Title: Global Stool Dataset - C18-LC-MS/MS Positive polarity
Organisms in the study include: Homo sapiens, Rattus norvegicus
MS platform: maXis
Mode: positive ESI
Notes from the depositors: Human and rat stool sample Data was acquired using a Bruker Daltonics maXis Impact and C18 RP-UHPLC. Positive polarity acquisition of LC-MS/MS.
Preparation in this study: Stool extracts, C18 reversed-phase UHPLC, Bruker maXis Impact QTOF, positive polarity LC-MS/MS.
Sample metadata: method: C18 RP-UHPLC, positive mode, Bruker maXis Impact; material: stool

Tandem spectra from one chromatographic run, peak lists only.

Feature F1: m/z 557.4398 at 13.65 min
95.0872/39; 101.0730/37; 126.8691/52; 145.0987/32; 180.8764/31; 184.8870/32; 187.0632/72; 190.1703/35; 201.1152/32; 210.0352/35; 219.1693/37; 219.9321/38; 262.2198/34; 327.1691/32; 335.1195/32; 339.1635/36; 359.3625/35; 404.0703/41; 413.2883/35; 448.4723/37; 523.1243/34; 523.4517/32; 524.3298/40; 538.4838/47; 542.4950/41; 555.3887/88; 555.4580/34; 557.4382/999

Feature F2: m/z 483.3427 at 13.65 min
145.9835/75; 148.0562/82; 156.1354/85; 196.8756/73; 200.1748/82; 206.9584/103; 209.1259/73; 215.0688/71; 229.9695/77; 231.1163/70; 243.1169/81; 252.1344/93; 272.0601/77; 293.1688/99; 301.9049/81; 303.2845/80; 314.1000/71; 329.2469/70; 331.1830/103; 344.2820/72; 345.2416/70; 372.2231/70; 418.2573/95; 480.5380/76; 481.2733/90; 481.2898/125; 481.5611/117; 483.3479/999

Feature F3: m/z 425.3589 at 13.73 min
86.1195/21; 126.8937/21; 128.9824/21; 154.0781/24; 158.9873/22; 160.9880/38; 165.0925/22; 167.0366/33; 168.0014/21; 169.0335/21; 170.9821/22; 172.9908/24; 183.0724/21; 184.9868/36; 189.0007/37; 191.0015/21; 203.0366/25; 236.1133/22; 247.1689/21; 267.0831/21; 269.1010/25; 295.6858/26; 341.1999/33; 367.2733/26; 387.2826/24; 405.1617/21; 423.1251/27; 425.3603/999

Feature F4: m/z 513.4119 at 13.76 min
134.0657/41; 162.0672/51; 163.1444/47; 167.0855/41; 168.9018/40; 172.1281/46; 176.1017/43; 185.0167/45; 208.8902/47; 212.0304/46; 236.0893/40; 249.1071/51; 256.2636/40; 258.9372/46; 284.3396/49; 285.0540/46; 301.9114/45; 315.9875/45; 327.2374/51; 329.2339/41; 336.7954/64; 345.2318/42; 345.9987/42; 419.0951/46; 435.7335/45; 456.3954/51; 498.1918/43; 513.4114/999

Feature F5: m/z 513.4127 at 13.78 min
122.1100/48; 166.1084/46; 175.0299/48; 195.1170/49; 199.1750/53; 203.0283/54; 239.1662/50; 263.0930/48; 284.2527/47; 289.1261/47; 315.2003/51; 318.2745/48; 325.3633/49; 326.0234/54; 329.3121/47; 338.7102/54; 343.1987/63; 377.0556/50; 377.1714/47; 411.8431/61; 420.7370/49; 428.4906/62; 429.1286/53; 450.3984/50; 450.5123/50; 463.2882/55; 497.4073/50; 513.4121/999

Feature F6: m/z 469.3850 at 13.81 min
47.0581/40; 60.0249/58; 121.1038/52; 146.9085/47; 149.1271/47; 162.9134/42; 172.1254/55; 174.1262/57; 187.0119/48; 193.2249/57; 195.1056/40; 200.1803/50; 201.0559/43; 202.9883/41; 241.2360/39; 254.2486/46; 256.0886/51; 289.0682/43; 311.1511/43; 327.8847/45; 406.1503/42; 427.2183/43; 442.3932/49; 466.5307/50; 467.3344/46; 467.3949/41; 467.4481/39; 469.3856/999

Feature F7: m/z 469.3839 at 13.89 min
139.0548/73; 155.1087/104; 165.0158/76; 190.0851/99; 191.1445/86; 200.9995/110; 229.0508/85; 231.1736/92; 244.9426/79; 271.2736/72; 309.1382/82; 311.0984/90; 323.1258/72; 324.0627/77; 329.9106/90; 336.2373/75; 354.3660/90; 367.4216/79; 370.3958/77; 382.2488/103; 407.1123/79; 413.1667/85; 421.2403/79; 424.2501/82; 452.7716/85; 454.1046/93; 467.3090/79; 469.3857/999

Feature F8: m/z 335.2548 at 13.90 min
100.1138/641; 107.0847/777; 109.0829/555; 110.0609/579; 142.1239/703; 146.0915/604; 148.0827/740; 156.1377/876; 161.1221/814; 163.1697/654; 178.0536/999; 187.0118/617; 200.1437/679; 203.9836/567; 204.0829/629; 229.2073/752; 243.0331/542; 250.0428/493; 256.1172/530; 258.1604/555; 264.1156/617; 273.2152/604; 277.1853/715; 287.2765/567; 316.1428/555; 320.1207/481; 333.0701/839; 333.1879/617

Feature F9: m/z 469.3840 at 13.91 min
127.0751/75; 144.0207/77; 151.0069/83; 162.9946/70; 168.0941/80; 169.0335/76; 194.0603/78; 208.9016/67; 219.1809/76; 229.2013/71; 256.0727/67; 270.0669/77; 300.0700/81; 300.9936/66; 328.1548/67; 354.2857/77; 355.1805/66; 365.2151/67; 366.2719/77; 367.3226/72; 391.4322/83; 411.2377/80; 413.2799/76; 423.3540/75; 435.3641/66; 466.5340/86; 467.3362/88; 469.3899/999

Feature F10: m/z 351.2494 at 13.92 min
95.0852/387; 102.0905/457; 119.0194/380; 139.1064/324; 143.0824/429; 151.0997/429; 158.1561/443; 171.0682/331; 173.1387/436; 201.1066/366; 201.9729/485; 208.1151/317; 230.1291/450; 257.1808/338; 259.2122/401; 278.0995/408; 278.7065/352; 280.0620/401; 284.2951/999; 287.2336/450; 292.2673/366; 295.1390/338; 303.1560/324; 313.2127/443; 320.8289/436; 334.1411/324; 346.9276/387; 349.1810/542

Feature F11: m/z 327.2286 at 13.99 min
102.0902/96; 116.9679/166; 128.9684/93; 144.0155/89; 154.1196/87; 171.0080/89; 174.9871/104; 194.8747/96; 206.9376/87; 212.8873/110; 215.8841/113; 217.9901/101; 228.8892/89; 233.8966/92; 243.8853/96; 247.2119/84; 256.2629/118; 257.2567/149; 261.8997/141; 267.0530/129; 279.9115/84; 280.1211/89; 282.2777/107; 284.2847/90; 298.3191/109; 301.1686/87; 325.2130/210; 327.2297/999

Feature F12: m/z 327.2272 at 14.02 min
108.0513/93; 124.0789/90; 133.9789/96; 139.1084/87; 179.0519/82; 189.1568/106; 196.1254/90; 200.1629/84; 210.8838/168; 211.8909/90; 214.2062/94; 215.8851/101; 216.8928/93; 220.8777/191; 222.8713/82; 225.0935/107; 228.8879/91; 230.8890/103; 233.8982/165; 235.9091/90; 245.1505/87; 256.8998/109; 258.1725/98; 261.8843/85; 280.9169/103; 284.3302/107; 325.3167/96; 327.2296/999

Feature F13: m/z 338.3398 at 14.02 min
106.0564/99; 107.0859/212; 139.1131/84; 147.1236/115; 156.1349/111; 158.0082/102; 163.0779/82; 171.0184/108; 184.8891/90; 190.1587/95; 193.0836/97; 212.0674/104; 216.1072/108; 229.1225/97; 231.2140/104; 257.2854/84; 262.0837/100; 277.2012/102; 279.1440/88; 280.0547/102; 285.3015/90; 293.1806/113; 298.2952/88; 299.1988/104; 322.3145/111; 323.0893/117; 336.3167/99; 338.3402/999

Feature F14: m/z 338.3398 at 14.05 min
93.0704/73; 121.1124/87; 128.1047/97; 142.1200/76; 146.0577/84; 149.1269/84; 156.1326/73; 162.1403/73; 172.1017/103; 173.0130/84; 173.0914/84; 183.0479/78; 188.8728/95; 191.9228/84; 193.1115/78; 195.1637/98; 222.0829/73; 229.1860/90; 246.2257/89; 252.1655/84; 254.1580/71; 256.2697/78; 258.0388/73; 284.2946/100; 296.1504/73; 299.1992/82; 322.3470/109; 338.3383/999

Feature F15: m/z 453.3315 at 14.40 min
102.0922/49; 107.9665/36; 125.0572/58; 156.8510/51; 158.1381/47; 184.8890/37; 186.9869/42; 187.0357/999; 188.0434/179; 197.0032/50; 202.1504/49; 205.0471/78; 210.0892/42; 217.0813/37; 223.0078/49; 225.0964/62; 252.2219/49; 256.0561/44; 256.1897/41; 279.1937/39; 290.0483/42; 340.9400/39; 405.1524/40; 405.2644/39; 413.2633/42; 433.2171/41; 451.2532/37; 453.3382/196

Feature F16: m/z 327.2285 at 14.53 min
117.9571/114; 141.0473/124; 160.1255/104; 191.0786/102; 192.8713/108; 207.1442/120; 210.8824/226; 215.8897/176; 216.8858/100; 217.8863/168; 220.8971/141; 223.8999/100; 224.8638/100; 228.8948/182; 232.8586/130; 233.8622/102; 233.9007/215; 234.9060/141; 234.9304/147; 235.8949/124; 239.8827/124; 243.8821/203; 249.8827/151; 258.8927/112; 283.2145/108; 312.1267/124; 325.2042/209; 327.2288/999

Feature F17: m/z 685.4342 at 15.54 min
127.8989/86; 284.1788/58; 308.9952/52; 316.1855/33; 416.3246/40; 421.1201/36; 422.0833/62; 429.1571/38; 448.0893/46; 494.2953/32; 508.8206/32; 516.0560/41; 535.8073/43; 538.9821/37; 548.2045/31; 552.3218/41; 558.7684/31; 582.8014/32; 604.7908/35; 639.3123/32; 640.2122/46; 670.4460/85; 676.8277/39; 682.4294/37; 683.0942/49; 683.3477/37; 683.4460/102; 685.4370/999

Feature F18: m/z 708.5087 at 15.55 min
177.1055/85; 215.1651/76; 253.7403/67; 279.2113/71; 342.2094/74; 363.8036/82; 410.7182/70; 439.2024/195; 440.2165/113; 448.8007/77; 470.0596/76; 489.0679/80; 495.2655/713; 495.4052/87; 496.2781/363; 551.3297/935; 552.3320/374; 582.9886/82; 607.3912/999; 607.4691/98; 608.3918/382; 609.3838/174; 609.4158/197; 663.0294/71; 663.4511/592; 664.4554/337; 665.4619/97; 665.5756/69

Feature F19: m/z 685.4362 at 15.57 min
166.0850/34; 319.2005/39; 323.1118/41; 327.1296/36; 351.1986/32; 373.1018/32; 395.1814/32; 402.2663/38; 455.4745/42; 457.0200/59; 481.6584/43; 482.9462/43; 505.3428/46; 514.3867/42; 516.1238/32; 540.9822/32; 554.3183/34; 554.9081/48; 568.7077/46; 609.3898/34; 635.3230/33; 644.3582/44; 649.0086/48; 682.3152/38; 682.4658/37; 683.2969/32; 683.4370/39; 685.4309/999

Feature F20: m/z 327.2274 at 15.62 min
83.9862/111; 86.9724/129; 98.9558/100; 98.9776/107; 119.0890/125; 145.1055/129; 161.0945/100; 174.8683/100; 175.1482/100; 192.8731/173; 195.8618/132; 202.8668/177; 203.8769/114; 213.1434/132; 215.8915/143; 220.8687/211; 228.8940/173; 230.8713/100; 233.8962/245; 235.8949/188; 243.8759/109; 245.8795/150; 259.1293/105; 261.8869/164; 263.8854/102; 265.8891/116; 280.2120/113; 327.2247/999

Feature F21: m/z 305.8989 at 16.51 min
97.9538/169; 113.8693/154; 129.8784/293; 141.9611/154; 156.8679/235; 161.8717/176; 162.8715/189; 172.8624/581; 173.8708/335; 179.8791/178; 189.8777/183; 190.8717/999; 191.8736/181; 196.8645/196; 197.8914/203; 200.8676/519; 202.8732/202; 208.8813/656; 212.8695/169; 218.8670/462; 219.8716/191; 226.8921/363; 228.8773/270; 231.8924/172; 246.8605/181; 253.8776/427; 254.8897/183; 264.8780/440

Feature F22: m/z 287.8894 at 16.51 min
113.9613/204; 124.0894/149; 144.8657/187; 146.8830/235; 156.8682/276; 162.8737/301; 171.1410/175; 172.8644/581; 174.8985/349; 179.8741/275; 180.8860/219; 186.8651/202; 188.8710/248; 189.8773/307; 190.8695/999; 197.8917/227; 198.8845/313; 200.8649/338; 201.0561/210; 201.8620/250; 208.8834/886; 209.8898/160; 216.8740/196; 218.8674/210; 219.8949/179; 226.8878/374; 254.8876/193; 283.8604/153

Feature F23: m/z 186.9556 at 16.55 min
49.9117/106; 62.9755/94; 97.9674/128; 98.9625/618; 99.9685/207; 100.9301/332; 102.9334/110; 113.9677/94; 114.9755/88; 115.9650/168; 116.9710/999; 117.9783/132; 118.9425/218; 118.9688/693; 120.9640/263; 121.9694/87; 124.0882/87; 126.9675/500; 127.9731/174; 128.9618/574; 130.0592/87; 130.9599/160; 131.9612/147; 144.9335/103; 149.9463/93; 159.9678/191; 160.9507/97; 163.9635/138
